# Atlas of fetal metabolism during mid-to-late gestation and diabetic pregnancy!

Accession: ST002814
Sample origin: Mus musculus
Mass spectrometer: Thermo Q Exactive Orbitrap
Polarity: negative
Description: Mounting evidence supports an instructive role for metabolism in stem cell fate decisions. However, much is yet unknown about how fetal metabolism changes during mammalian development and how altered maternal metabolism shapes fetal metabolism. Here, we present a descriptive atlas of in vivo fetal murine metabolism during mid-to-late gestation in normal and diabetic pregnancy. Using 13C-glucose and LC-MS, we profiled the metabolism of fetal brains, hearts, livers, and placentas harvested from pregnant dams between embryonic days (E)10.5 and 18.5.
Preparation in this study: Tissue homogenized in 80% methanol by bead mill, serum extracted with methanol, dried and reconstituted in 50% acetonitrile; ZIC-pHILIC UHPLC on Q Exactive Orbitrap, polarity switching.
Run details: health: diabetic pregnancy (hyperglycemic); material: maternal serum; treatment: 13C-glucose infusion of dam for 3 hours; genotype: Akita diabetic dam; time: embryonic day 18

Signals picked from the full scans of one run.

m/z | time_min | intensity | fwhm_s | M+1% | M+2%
99.044 | 6.17 | 1.1e5 | 28 | - | -
292.150 | 6.17 | 8.8e4 | 22 | - | -
205.070 | 6.17 | 8.4e4 | 32 | - | -
966.455 | 6.17 | 8.2e4 | 50 | - | -
334.990 | 6.17 | 6.4e4 | 31 | - | -
966.344 | 6.17 | 6.3e4 | 47 | 156 | -
363.151 | 6.17 | 5.0e4 | 19 | - | -
160.096 | 6.17 | 3.9e4 | 19 | - | -
83.012 | 6.17 | 3.4e4 | 38 | - | -
327.055 | 6.17 | 3.2e4 | 19 | - | -
330.129 | 6.17 | 3.0e4 | 13 | - | -
308.994 | 6.17 | 3.0e4 | 25 | - | -
356.118 | 6.17 | 3.0e4 | 19 | - | -
255.059 | 6.17 | 2.8e4 | 13 | - | -
444.172 | 6.17 | 2.8e4 | 16 | - | -
203.103 | 6.17 | 2.7e4 | 19 | - | -
275.087 | 6.17 | 2.1e4 | 19 | - | -
220.118 | 6.23 | 2.5e5 | 25 | 10 | -
164.037 | 6.23 | 2.3e5 | 19 | - | -
182.956 | 6.23 | 8.5e4 | 41 | - | -
135.046 | 6.23 | 7.8e4 | 28 | - | -
135.023 | 6.23 | 4.8e4 | 35 | - | -
135.023 | 6.23 | 4.6e4 | 19 | - | -
201.123 | 6.23 | 4.3e4 | 28 | - | -
200.055 | 6.23 | 3.9e4 | 25 | - | -
361.173 | 6.23 | 3.1e4 | 16 | - | -
200.066 | 6.23 | 3.1e4 | 22 | - | -
185.005 | 6.23 | 3.0e4 | 22 | - | -
184.953 | 6.23 | 2.9e4 | 16 | - | -
160.060 | 6.23 | 2.7e4 | 32 | - | -
305.050 | 6.23 | 2.7e4 | 22 | - | -
411.092 | 6.23 | 2.3e4 | 13 | - | -
245.113 | 6.28 | 2.2e5 | 22 | 17 | -
342.118 | 6.28 | 9.6e4 | 28 | 34 | -
135.010 | 6.28 | 6.4e4 | 22 | - | -
175.060 | 6.28 | 5.9e4 | 29 | - | -
141.015 | 6.28 | 4.7e4 | 22 | - | -
967.123 | 6.28 | 3.4e4 | 28 | - | -
348.138 | 6.28 | 3.3e4 | 19 | - | -
135.068 | 6.28 | 3.1e4 | 28 | - | -
